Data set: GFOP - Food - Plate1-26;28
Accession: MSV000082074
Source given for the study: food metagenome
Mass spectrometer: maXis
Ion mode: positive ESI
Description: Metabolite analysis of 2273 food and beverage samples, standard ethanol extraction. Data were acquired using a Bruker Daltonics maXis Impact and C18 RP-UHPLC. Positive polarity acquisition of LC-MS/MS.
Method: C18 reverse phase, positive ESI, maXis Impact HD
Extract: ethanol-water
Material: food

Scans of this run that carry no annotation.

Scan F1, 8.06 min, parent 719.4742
peak_mz = [89.064, 133.090, 177.117, 217.111, 261.139, 283.273, 284.276, 285.278, 305.167, 349.194, 393.221, 437.251, 481.277, 525.307]
RelativeIntensity = [0.045, 0.075, 0.024, 0.020, 0.042, 1.000, 0.213, 0.020, 0.036, 0.035, 0.043, 0.063, 0.053, 0.032]

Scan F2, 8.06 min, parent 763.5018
peak_mz = [89.063, 133.090, 177.118, 261.140, 283.273, 284.276, 285.279, 305.167, 311.305, 349.196, 393.223, 437.250, 481.277, 499.378, 525.306, 543.409, 569.336]
RelativeIntensity = [0.044, 0.094, 0.041, 0.031, 1.000, 0.223, 0.028, 0.035, 0.024, 0.033, 0.041, 0.047, 0.058, 0.021, 0.047, 0.023, 0.021]

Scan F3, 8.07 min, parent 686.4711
peak_mz = [89.064, 133.091, 155.076, 177.118, 283.274, 284.277, 285.280, 287.160, 331.187, 683.432, 683.933, 684.436]
RelativeIntensity = [0.075, 0.153, 0.024, 0.051, 1.000, 0.192, 0.025, 0.029, 0.029, 0.089, 0.052, 0.027]

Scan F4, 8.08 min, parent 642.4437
peak_mz = [89.064, 133.091, 155.074, 177.118, 243.132, 283.274, 284.278, 285.281, 287.160, 331.190, 639.404, 639.906, 640.407]
RelativeIntensity = [0.094, 0.154, 0.025, 0.054, 0.029, 1.000, 0.209, 0.021, 0.037, 0.028, 0.094, 0.055, 0.029]

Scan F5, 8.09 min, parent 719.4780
peak_mz = [89.064, 133.091, 177.120, 239.246, 261.140, 283.274, 284.277, 285.282, 305.169, 349.198, 393.224, 437.252, 481.281, 525.308, 543.409]
RelativeIntensity = [0.034, 0.068, 0.022, 0.022, 0.033, 1.000, 0.210, 0.021, 0.038, 0.028, 0.048, 0.053, 0.043, 0.022, 0.024]

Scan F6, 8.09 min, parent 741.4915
peak_mz = [89.064, 133.091, 177.120, 217.112, 239.246, 261.140, 283.274, 284.277, 285.279, 305.168, 349.197, 393.226, 437.251, 481.280, 525.310, 587.435]
RelativeIntensity = [0.044, 0.068, 0.029, 0.020, 0.020, 0.026, 1.000, 0.219, 0.028, 0.037, 0.035, 0.033, 0.050, 0.045, 0.030, 0.021]

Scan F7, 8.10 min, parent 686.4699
peak_mz = [89.064, 133.091, 155.076, 177.118, 283.274, 284.277, 287.160, 331.188, 683.432, 683.933, 684.435]
RelativeIntensity = [0.072, 0.140, 0.025, 0.051, 1.000, 0.200, 0.022, 0.027, 0.078, 0.061, 0.032]

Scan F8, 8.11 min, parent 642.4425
peak_mz = [89.063, 133.091, 155.076, 177.118, 199.105, 239.245, 243.131, 283.274, 284.277, 287.159, 331.189, 639.404, 639.905, 640.405]
RelativeIntensity = [0.059, 0.125, 0.029, 0.042, 0.020, 0.021, 0.028, 1.000, 0.189, 0.032, 0.022, 0.084, 0.049, 0.026]

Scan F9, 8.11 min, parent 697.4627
peak_mz = [89.063, 133.090, 177.118, 239.245, 261.141, 283.274, 284.277, 285.278, 305.168, 349.196, 393.224, 437.251, 481.279]
RelativeIntensity = [0.037, 0.069, 0.020, 0.025, 0.025, 1.000, 0.217, 0.024, 0.025, 0.026, 0.037, 0.056, 0.035]

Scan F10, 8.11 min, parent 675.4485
peak_mz = [89.064, 133.091, 177.117, 217.113, 239.245, 261.139, 283.273, 284.278, 285.282, 305.169, 349.196, 393.223, 437.252, 481.280]
RelativeIntensity = [0.035, 0.068, 0.030, 0.024, 0.025, 0.029, 1.000, 0.220, 0.023, 0.038, 0.024, 0.044, 0.045, 0.027]

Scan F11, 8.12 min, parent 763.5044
peak_mz = [89.064, 133.091, 177.118, 235.154, 261.141, 283.274, 284.277, 305.167, 311.306, 349.196, 393.221, 412.300, 412.801, 437.253, 481.280, 525.307, 675.491]
RelativeIntensity = [0.049, 0.096, 0.035, 0.044, 0.023, 1.000, 0.200, 0.029, 0.030, 0.022, 0.034, 0.104, 0.042, 0.043, 0.034, 0.025, 0.020]

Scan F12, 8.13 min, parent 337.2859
peak_mz = [67.058, 79.058, 81.073, 83.088, 91.058, 93.074, 95.089, 97.107, 105.073, 107.088, 109.105, 119.089, 121.106, 123.121, 133.105, 135.119, 137.138, 147.121, 161.138, 175.154, 263.247, 337.286]
RelativeIntensity = [0.165, 0.222, 0.566, 0.182, 0.254, 0.350, 0.882, 0.103, 0.231, 0.321, 0.804, 0.206, 0.179, 0.247, 0.320, 0.102, 0.105, 0.210, 0.142, 0.145, 0.140, 1.000]

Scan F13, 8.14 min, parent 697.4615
peak_mz = [89.063, 133.090, 177.118, 261.142, 283.273, 284.277, 285.276, 305.168, 349.196, 393.225, 437.251, 481.282, 631.464, 694.493]
RelativeIntensity = [0.029, 0.057, 0.021, 0.026, 1.000, 0.214, 0.023, 0.028, 0.024, 0.033, 0.032, 0.023, 0.022, 0.033]

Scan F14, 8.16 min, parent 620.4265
peak_mz = [87.047, 89.064, 133.090, 137.063, 155.076, 177.118, 255.239, 283.273, 284.276, 285.280, 287.158, 331.188, 393.985, 415.990, 456.004, 476.011, 478.005, 540.025, 558.037, 617.388, 617.890, 618.389]
RelativeIntensity = [0.023, 0.067, 0.149, 0.023, 0.032, 0.044, 0.078, 1.000, 0.206, 0.025, 0.031, 0.023, 0.033, 0.022, 0.034, 0.042, 0.068, 0.180, 0.059, 0.126, 0.080, 0.030]

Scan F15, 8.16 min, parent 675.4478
peak_mz = [89.063, 133.090, 239.243, 261.142, 283.273, 284.277, 349.195, 393.223, 437.249, 631.462]
RelativeIntensity = [0.035, 0.058, 0.021, 0.022, 1.000, 0.212, 0.025, 0.029, 0.032, 0.025]

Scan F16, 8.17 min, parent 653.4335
peak_mz = [89.063, 133.091, 177.118, 217.112, 261.138, 283.273, 284.276, 349.196, 393.224, 437.251, 481.280, 650.464]
RelativeIntensity = [0.041, 0.058, 0.028, 0.030, 0.026, 1.000, 0.230, 0.027, 0.036, 0.030, 0.027, 0.057]

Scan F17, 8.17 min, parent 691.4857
peak_mz = [89.064, 131.074, 133.091, 155.079, 177.122, 283.273, 284.275, 285.279, 287.159, 297.289, 311.304, 312.304, 553.286, 553.789, 664.418, 664.926, 687.440, 687.943, 688.444, 688.949, 689.464, 691.485]
RelativeIntensity = [0.050, 0.021, 0.138, 0.022, 0.032, 0.593, 0.179, 0.078, 0.020, 0.061, 0.094, 0.021, 0.045, 0.025, 0.061, 0.026, 0.020, 0.232, 0.130, 0.026, 0.029, 1.000]

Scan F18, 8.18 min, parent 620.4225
peak_mz = [89.063, 111.048, 133.090, 177.116, 243.129, 255.239, 283.272, 284.275, 287.157, 351.970, 393.982, 413.988, 415.983, 456.002, 476.008, 478.002, 540.023, 541.026, 558.034, 617.386, 617.888, 618.387]
RelativeIntensity = [0.072, 0.023, 0.107, 0.032, 0.023, 0.026, 1.000, 0.198, 0.024, 0.023, 0.045, 0.031, 0.032, 0.043, 0.048, 0.095, 0.236, 0.023, 0.080, 0.132, 0.069, 0.043]

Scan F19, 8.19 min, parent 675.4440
peak_mz = [89.065, 133.089, 177.117, 184.078, 217.110, 239.243, 243.130, 261.140, 283.272, 284.274, 305.165, 311.303, 349.196, 393.222, 437.250, 481.279, 587.431, 631.459, 642.406, 671.932, 672.432]
RelativeIntensity = [0.036, 0.096, 0.037, 0.023, 0.032, 0.030, 0.021, 0.033, 1.000, 0.232, 0.031, 0.038, 0.032, 0.030, 0.026, 0.036, 0.021, 0.029, 0.027, 0.024, 0.034]

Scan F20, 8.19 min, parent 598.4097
peak_mz = [89.063, 109.104, 111.049, 133.090, 137.063, 155.075, 177.116, 199.102, 239.244, 243.129, 255.239, 256.243, 283.271, 284.274, 285.278, 287.156, 297.287, 595.371, 595.873, 596.377]
RelativeIntensity = [0.073, 0.028, 0.030, 0.139, 0.026, 0.027, 0.033, 0.027, 0.024, 0.027, 0.396, 0.071, 1.000, 0.229, 0.031, 0.024, 0.038, 0.165, 0.098, 0.064]

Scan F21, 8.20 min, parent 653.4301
peak_mz = [89.063, 133.090, 177.116, 261.142, 283.272, 284.274, 285.278, 297.286, 298.292, 305.168, 311.304, 349.193, 393.225, 437.247, 481.276, 649.911, 650.414, 650.736, 650.915]
RelativeIntensity = [0.044, 0.069, 0.035, 0.024, 1.000, 0.188, 0.026, 0.036, 0.020, 0.035, 0.023, 0.028, 0.033, 0.023, 0.028, 0.034, 0.039, 0.023, 0.023]

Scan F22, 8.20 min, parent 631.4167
peak_mz = [89.063, 111.047, 133.092, 177.117, 239.243, 243.130, 283.271, 284.275, 285.277, 287.156, 305.163, 309.292, 311.303, 349.194, 393.223, 437.256, 481.273, 628.412, 628.907]
RelativeIntensity = [0.043, 0.024, 0.089, 0.038, 0.023, 0.022, 1.000, 0.222, 0.035, 0.020, 0.022, 0.024, 0.056, 0.038, 0.035, 0.027, 0.037, 0.030, 0.025]

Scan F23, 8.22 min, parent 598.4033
peak_mz = [89.062, 111.047, 133.089, 155.072, 177.115, 243.128, 255.235, 283.269, 284.271, 285.276, 297.282, 311.303, 525.307, 595.369, 595.873, 596.370]
RelativeIntensity = [0.071, 0.047, 0.140, 0.024, 0.044, 0.026, 0.025, 1.000, 0.263, 0.022, 0.085, 0.071, 0.024, 0.108, 0.071, 0.036]

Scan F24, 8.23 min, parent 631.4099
peak_mz = [89.062, 133.089, 177.115, 205.040, 235.152, 283.269, 284.272, 297.286, 305.165, 309.191, 309.287, 311.304, 393.222, 437.240, 450.321, 450.824, 451.323, 452.320, 627.900, 628.395, 628.899, 629.410]
RelativeIntensity = [0.133, 0.091, 0.062, 0.039, 0.063, 1.000, 0.204, 0.104, 0.055, 0.045, 0.067, 0.087, 0.039, 0.064, 0.192, 0.327, 0.144, 0.042, 0.050, 0.135, 0.093, 0.045]

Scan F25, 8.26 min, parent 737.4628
peak_mz = [87.045, 89.062, 133.087, 177.113, 261.131, 283.177, 283.265, 297.281, 298.287, 309.279, 311.296, 312.301, 331.177, 375.202, 393.214, 437.240, 481.263, 525.293, 734.446, 734.948, 735.449, 737.454]
RelativeIntensity = [0.023, 0.084, 0.120, 0.042, 0.017, 0.018, 0.070, 0.427, 0.087, 0.018, 0.221, 0.035, 0.019, 0.018, 0.020, 0.017, 0.026, 0.021, 0.078, 0.069, 0.052, 1.000]

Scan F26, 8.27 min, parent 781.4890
peak_mz = [89.060, 133.086, 155.071, 177.112, 184.074, 239.152, 261.129, 283.264, 297.281, 298.284, 299.287, 311.297, 312.298, 349.185, 393.213, 437.235, 481.268, 525.288, 778.473, 778.976, 779.475, 781.480]
RelativeIntensity = [0.059, 0.117, 0.016, 0.061, 0.049, 0.015, 0.017, 0.036, 0.466, 0.089, 0.017, 0.214, 0.040, 0.025, 0.023, 0.031, 0.023, 0.018, 0.079, 0.060, 0.040, 1.000]

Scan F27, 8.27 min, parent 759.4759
peak_mz = [87.045, 89.060, 133.087, 177.112, 184.074, 217.103, 283.264, 297.281, 298.285, 305.157, 309.279, 311.297, 312.300, 393.212, 437.240, 481.263, 525.291, 756.454, 756.961, 757.469, 757.964, 759.466]
RelativeIntensity = [0.018, 0.043, 0.117, 0.050, 0.098, 0.021, 0.056, 0.500, 0.100, 0.019, 0.029, 0.093, 0.033, 0.021, 0.036, 0.036, 0.021, 0.063, 0.056, 0.044, 0.020, 1.000]

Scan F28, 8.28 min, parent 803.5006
peak_mz = [89.061, 133.087, 177.114, 297.281, 298.284, 299.289, 305.158, 311.297, 312.301, 331.176, 349.184, 375.204, 393.215, 437.237, 481.265, 525.291, 569.323, 800.483, 800.988, 801.493, 801.990, 803.494]
RelativeIntensity = [0.036, 0.097, 0.041, 0.426, 0.097, 0.014, 0.015, 0.139, 0.024, 0.019, 0.021, 0.014, 0.023, 0.029, 0.029, 0.018, 0.019, 0.055, 0.051, 0.052, 0.020, 1.000]

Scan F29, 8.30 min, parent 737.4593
peak_mz = [87.044, 89.061, 133.086, 155.068, 177.112, 243.122, 253.255, 283.264, 297.278, 298.281, 309.279, 311.294, 312.298, 331.176, 419.228, 437.238, 481.266, 525.291, 734.440, 734.946, 735.446, 737.449]
RelativeIntensity = [0.024, 0.040, 0.077, 0.020, 0.047, 0.018, 0.016, 0.043, 0.521, 0.127, 0.020, 0.151, 0.028, 0.018, 0.015, 0.023, 0.028, 0.017, 0.058, 0.049, 0.041, 1.000]

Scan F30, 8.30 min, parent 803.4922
peak_mz = [89.059, 133.085, 137.060, 175.097, 177.112, 184.073, 297.279, 298.282, 305.158, 311.297, 312.296, 349.184, 393.211, 437.238, 453.313, 481.264, 525.287, 569.321, 800.479, 800.984, 801.487, 803.489]
RelativeIntensity = [0.029, 0.084, 0.014, 0.014, 0.024, 0.040, 0.382, 0.082, 0.020, 0.107, 0.027, 0.019, 0.018, 0.018, 0.015, 0.018, 0.033, 0.016, 0.054, 0.043, 0.036, 1.000]

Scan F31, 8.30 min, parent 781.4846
peak_mz = [89.060, 131.069, 133.085, 177.112, 184.072, 261.131, 283.264, 297.279, 298.282, 309.279, 311.294, 312.298, 331.172, 393.215, 437.236, 481.264, 525.291, 778.466, 778.972, 779.467, 779.965, 781.475]
RelativeIntensity = [0.049, 0.015, 0.108, 0.030, 0.034, 0.018, 0.013, 0.435, 0.096, 0.012, 0.132, 0.033, 0.013, 0.016, 0.017, 0.025, 0.023, 0.060, 0.053, 0.031, 0.021, 1.000]

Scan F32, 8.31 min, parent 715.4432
peak_mz = [87.046, 89.060, 133.086, 177.112, 243.126, 283.174, 283.264, 287.150, 297.279, 298.282, 299.285, 309.278, 311.295, 312.299, 393.210, 437.236, 481.268, 525.289, 712.424, 712.932, 713.434, 715.437]
RelativeIntensity = [0.026, 0.054, 0.082, 0.050, 0.017, 0.015, 0.059, 0.017, 0.527, 0.107, 0.022, 0.017, 0.064, 0.015, 0.024, 0.025, 0.018, 0.016, 0.074, 0.042, 0.041, 1.000]

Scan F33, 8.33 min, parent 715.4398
peak_mz = [89.059, 133.085, 177.111, 243.122, 283.259, 287.147, 297.277, 298.281, 305.157, 309.280, 311.294, 312.298, 331.175, 349.178, 419.228, 437.236, 481.259, 712.423, 712.928, 713.424, 713.924, 715.432]
RelativeIntensity = [0.044, 0.074, 0.035, 0.013, 0.025, 0.018, 0.483, 0.089, 0.011, 0.014, 0.057, 0.015, 0.018, 0.013, 0.014, 0.019, 0.014, 0.074, 0.049, 0.029, 0.014, 1.000]

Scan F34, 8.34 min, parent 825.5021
peak_mz = [87.044, 89.059, 133.084, 177.111, 269.246, 297.277, 298.281, 305.156, 311.292, 312.296, 349.179, 393.202, 437.232, 481.264, 525.287, 569.311, 759.454, 822.489, 822.989, 823.494, 823.993, 825.497]
RelativeIntensity = [0.017, 0.022, 0.081, 0.022, 0.051, 0.433, 0.106, 0.014, 0.061, 0.016, 0.018, 0.017, 0.016, 0.017, 0.028, 0.021, 0.013, 0.042, 0.047, 0.032, 0.018, 1.000]

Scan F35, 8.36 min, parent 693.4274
peak_mz = [87.043, 89.060, 95.085, 133.083, 177.109, 283.259, 287.146, 297.276, 298.279, 299.281, 311.291, 312.290, 393.210, 419.228, 437.229, 481.259, 525.285, 613.333, 690.404, 690.908, 691.414, 691.900]
RelativeIntensity = [0.027, 0.114, 0.025, 0.215, 0.034, 0.069, 0.039, 1.000, 0.230, 0.029, 0.227, 0.040, 0.026, 0.025, 0.035, 0.035, 0.044, 0.026, 0.190, 0.109, 0.062, 0.055]

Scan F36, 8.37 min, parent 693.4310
peak_mz = [87.044, 89.059, 133.085, 155.069, 157.084, 177.109, 283.258, 297.275, 298.279, 311.291, 312.291, 331.168, 437.235, 481.253, 525.279, 569.308, 613.330, 650.714, 690.402, 690.906, 691.405, 691.898]
RelativeIntensity = [0.029, 0.099, 0.230, 0.042, 0.028, 0.076, 0.056, 1.000, 0.260, 0.221, 0.056, 0.025, 0.029, 0.033, 0.035, 0.029, 0.047, 0.028, 0.176, 0.129, 0.070, 0.037]

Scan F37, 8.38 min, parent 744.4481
peak_mz = [89.059, 133.084, 177.107, 261.128, 269.244, 270.244, 283.259, 297.276, 298.278, 309.273, 311.291, 312.292, 481.254, 525.282, 597.281, 715.430, 715.928, 716.430, 741.434, 741.931, 742.433, 744.447]
RelativeIntensity = [0.037, 0.073, 0.035, 0.018, 0.063, 0.032, 0.028, 0.202, 0.021, 0.022, 0.324, 0.087, 0.029, 0.024, 0.024, 0.086, 0.056, 0.023, 0.036, 0.044, 0.020, 1.000]

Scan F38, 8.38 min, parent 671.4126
peak_mz = [89.060, 133.084, 177.110, 283.263, 287.145, 297.275, 298.279, 299.285, 311.290, 312.295, 349.185, 375.194, 437.234, 481.254, 567.283, 613.337, 650.728, 651.047, 668.396, 668.887, 669.391, 669.886]
RelativeIntensity = [0.098, 0.193, 0.082, 0.053, 0.051, 1.000, 0.226, 0.039, 0.386, 0.085, 0.037, 0.040, 0.051, 0.044, 0.043, 0.041, 0.040, 0.043, 0.162, 0.087, 0.067, 0.034]

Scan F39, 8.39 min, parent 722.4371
peak_mz = [89.059, 133.084, 177.108, 269.243, 270.247, 283.259, 297.275, 298.278, 309.273, 311.290, 312.294, 393.195, 437.231, 481.258, 525.282, 613.339, 693.416, 693.916, 719.426, 719.919, 720.408, 722.434]
RelativeIntensity = [0.048, 0.084, 0.028, 0.142, 0.019, 0.027, 0.151, 0.020, 0.038, 0.396, 0.073, 0.017, 0.030, 0.033, 0.030, 0.015, 0.054, 0.037, 0.063, 0.033, 0.029, 1.000]

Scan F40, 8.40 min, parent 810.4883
peak_mz = [89.059, 133.084, 177.110, 184.071, 269.243, 283.261, 297.274, 311.291, 312.296, 349.178, 353.261, 393.203, 437.228, 481.256, 525.281, 781.463, 781.968, 807.480, 807.977, 808.483, 808.982, 810.486]
RelativeIntensity = [0.033, 0.069, 0.028, 0.022, 0.046, 0.036, 0.040, 0.278, 0.057, 0.012, 0.021, 0.026, 0.018, 0.027, 0.018, 0.021, 0.017, 0.025, 0.022, 0.019, 0.014, 1.000]

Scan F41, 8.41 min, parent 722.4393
peak_mz = [89.058, 133.082, 177.111, 269.246, 283.263, 297.276, 298.280, 309.274, 311.291, 312.294, 313.296, 349.181, 393.206, 437.232, 481.259, 525.288, 569.310, 719.414, 719.917, 720.421, 720.910, 722.435]
RelativeIntensity = [0.043, 0.077, 0.023, 0.047, 0.052, 0.155, 0.030, 0.020, 0.376, 0.093, 0.018, 0.026, 0.024, 0.028, 0.020, 0.027, 0.030, 0.041, 0.029, 0.027, 0.016, 1.000]

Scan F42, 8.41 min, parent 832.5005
peak_mz = [87.044, 89.059, 133.084, 177.109, 269.245, 270.249, 283.259, 297.272, 311.290, 312.294, 313.293, 349.181, 393.207, 437.229, 481.256, 525.283, 569.311, 829.487, 829.992, 830.484, 830.987, 832.499]
RelativeIntensity = [0.012, 0.046, 0.097, 0.057, 0.175, 0.039, 0.017, 0.026, 0.331, 0.078, 0.011, 0.015, 0.015, 0.027, 0.034, 0.027, 0.020, 0.022, 0.021, 0.025, 0.019, 1.000]

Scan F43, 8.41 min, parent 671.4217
peak_mz = [89.058, 111.043, 133.084, 177.111, 223.152, 239.236, 283.259, 297.274, 298.278, 305.149, 311.290, 312.296, 313.273, 342.264, 342.765, 343.268, 371.260, 373.253, 391.260, 668.395, 668.896, 669.387]
RelativeIntensity = [0.100, 0.044, 0.201, 0.081, 0.054, 0.041, 0.098, 1.000, 0.214, 0.053, 0.561, 0.184, 0.086, 0.139, 0.121, 0.071, 0.092, 0.067, 0.053, 0.048, 0.047, 0.040]

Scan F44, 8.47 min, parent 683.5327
peak_mz = [231.139, 269.242, 311.288, 350.251, 350.754, 353.260, 354.264, 355.267]
RelativeIntensity = [0.039, 0.051, 0.029, 0.137, 0.057, 1.000, 0.209, 0.029]

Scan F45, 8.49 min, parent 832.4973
peak_mz = [89.059, 133.083, 175.091, 177.107, 239.144, 287.142, 311.288, 312.291, 313.294, 331.168, 349.177, 393.202, 419.218, 437.230, 481.254, 525.277, 569.300, 829.483, 829.987, 830.484, 830.991, 832.492]
RelativeIntensity = [0.045, 0.108, 0.011, 0.047, 0.011, 0.013, 0.451, 0.102, 0.017, 0.013, 0.011, 0.015, 0.013, 0.018, 0.022, 0.023, 0.012, 0.048, 0.052, 0.029, 0.013, 1.000]

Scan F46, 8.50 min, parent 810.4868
peak_mz = [89.059, 133.083, 137.057, 177.108, 184.069, 221.131, 287.142, 311.288, 312.291, 349.178, 393.202, 413.211, 415.210, 437.228, 481.253, 525.278, 569.302, 807.470, 807.974, 808.477, 808.971, 810.479]
RelativeIntensity = [0.040, 0.107, 0.011, 0.040, 0.012, 0.012, 0.015, 0.441, 0.100, 0.011, 0.015, 0.012, 0.014, 0.018, 0.027, 0.022, 0.011, 0.042, 0.042, 0.028, 0.017, 1.000]

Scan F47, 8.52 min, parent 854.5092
peak_mz = [89.059, 133.083, 155.067, 175.091, 177.108, 287.141, 311.287, 312.290, 313.293, 331.164, 375.192, 419.218, 437.226, 481.250, 525.277, 569.302, 851.492, 851.996, 852.493, 852.993, 854.502]
RelativeIntensity = [0.060, 0.153, 0.019, 0.015, 0.070, 0.015, 0.691, 0.175, 0.022, 0.018, 0.015, 0.016, 0.018, 0.014, 0.022, 0.019, 0.050, 0.050, 0.027, 0.015, 1.000]

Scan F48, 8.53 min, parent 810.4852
peak_mz = [89.058, 131.066, 133.082, 155.067, 175.090, 177.107, 283.168, 287.141, 311.287, 312.291, 313.295, 331.167, 375.191, 419.220, 481.249, 525.278, 807.469, 807.970, 808.471, 808.970, 810.477]
RelativeIntensity = [0.072, 0.017, 0.192, 0.022, 0.017, 0.071, 0.017, 0.021, 0.826, 0.183, 0.024, 0.023, 0.019, 0.017, 0.018, 0.019, 0.061, 0.054, 0.030, 0.018, 1.000]

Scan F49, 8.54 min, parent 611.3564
peak_mz = [87.043, 89.058, 99.042, 111.041, 133.083, 155.066, 177.106, 269.241, 283.256, 284.260, 285.262, 311.287, 312.290, 479.235, 481.252, 525.273, 608.347, 608.852, 609.361, 611.355]
RelativeIntensity = [0.010, 0.028, 0.006, 0.007, 0.043, 0.007, 0.018, 0.015, 0.267, 0.052, 0.006, 0.177, 0.035, 0.007, 0.006, 0.005, 0.015, 0.010, 0.006, 1.000]

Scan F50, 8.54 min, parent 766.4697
peak_mz = [87.043, 89.058, 111.041, 133.082, 155.067, 177.107, 199.091, 243.116, 287.140, 311.287, 312.290, 313.294, 331.168, 763.440, 763.945, 764.448]
RelativeIntensity = [0.024, 0.087, 0.020, 0.203, 0.033, 0.070, 0.022, 0.022, 0.033, 1.000, 0.217, 0.025, 0.021, 0.083, 0.064, 0.043]

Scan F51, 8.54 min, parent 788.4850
peak_mz = [89.058, 133.082, 137.056, 155.067, 177.107, 184.068, 287.141, 311.287, 312.290, 313.294, 331.168, 419.218, 481.251, 785.454, 785.958, 786.459]
RelativeIntensity = [0.088, 0.207, 0.021, 0.034, 0.090, 0.188, 0.031, 1.000, 0.226, 0.032, 0.026, 0.026, 0.023, 0.058, 0.051, 0.032]

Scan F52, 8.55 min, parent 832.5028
peak_mz = [89.058, 133.082, 155.066, 177.108, 311.287, 312.290, 313.294, 331.167, 375.192, 419.219, 463.243, 525.277, 829.480, 829.982, 830.482]
RelativeIntensity = [0.082, 0.200, 0.022, 0.092, 1.000, 0.238, 0.029, 0.024, 0.023, 0.021, 0.021, 0.024, 0.059, 0.056, 0.031]

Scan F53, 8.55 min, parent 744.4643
peak_mz = [89.058, 111.041, 133.082, 155.067, 177.107, 239.142, 243.116, 287.142, 311.287, 312.290, 313.293, 331.170, 375.191, 741.431, 741.933, 742.436]
RelativeIntensity = [0.081, 0.021, 0.194, 0.026, 0.080, 0.022, 0.022, 0.035, 1.000, 0.217, 0.020, 0.022, 0.022, 0.071, 0.068, 0.030]

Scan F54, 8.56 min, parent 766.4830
peak_mz = [89.059, 133.083, 155.067, 177.108, 283.170, 287.144, 311.289, 312.293, 313.295, 331.171, 763.448, 763.946]
RelativeIntensity = [0.087, 0.190, 0.024, 0.088, 0.020, 0.026, 1.000, 0.231, 0.033, 0.027, 0.045, 0.034]

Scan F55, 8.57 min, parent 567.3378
peak_mz = [89.059, 99.042, 111.042, 133.083, 282.274, 283.258, 284.260, 285.262, 310.304, 311.289, 312.294, 564.327, 564.829, 565.327, 567.334]
RelativeIntensity = [0.026, 0.011, 0.011, 0.028, 0.022, 0.460, 0.079, 0.011, 0.014, 0.048, 0.010, 0.020, 0.018, 0.010, 1.000]

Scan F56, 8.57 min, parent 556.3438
peak_mz = [89.059, 99.043, 133.083, 177.108, 207.129, 223.043, 244.146, 283.258, 284.262, 285.268, 311.289, 321.204, 339.214, 340.216, 357.227, 376.268, 376.769, 377.272, 391.189, 435.214, 479.236]
RelativeIntensity = [0.041, 0.038, 0.063, 0.020, 0.030, 0.023, 0.103, 1.000, 0.202, 0.027, 0.093, 0.022, 0.107, 0.024, 0.033, 0.295, 0.105, 0.031, 0.029, 0.035, 0.021]

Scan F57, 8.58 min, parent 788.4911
peak_mz = [89.058, 133.083, 155.067, 177.109, 184.069, 221.134, 287.144, 311.289, 312.293, 313.294, 331.168, 375.194]
RelativeIntensity = [0.077, 0.205, 0.024, 0.081, 0.160, 0.020, 0.025, 1.000, 0.237, 0.026, 0.028, 0.023]

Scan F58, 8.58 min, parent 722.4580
peak_mz = [87.044, 89.058, 133.083, 155.067, 177.109, 243.118, 287.142, 311.289, 312.292, 313.296, 331.171, 368.279, 375.192]
RelativeIntensity = [0.022, 0.084, 0.215, 0.028, 0.068, 0.026, 0.036, 1.000, 0.217, 0.024, 0.032, 0.026, 0.021]

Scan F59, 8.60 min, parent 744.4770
peak_mz = [89.059, 111.042, 133.084, 137.057, 155.068, 177.109, 265.249, 287.144, 311.290, 312.293, 313.296, 331.169, 339.285, 355.189, 385.256, 411.214, 413.214, 414.219, 415.211]
RelativeIntensity = [0.084, 0.020, 0.173, 0.024, 0.027, 0.079, 0.055, 0.028, 1.000, 0.234, 0.025, 0.028, 0.038, 0.024, 0.023, 0.022, 0.086, 0.021, 0.041]

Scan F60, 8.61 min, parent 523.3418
peak_mz = [89.059, 133.084, 283.259, 284.262, 311.290, 520.300]
RelativeIntensity = [0.032, 0.043, 1.000, 0.182, 0.037, 0.028]
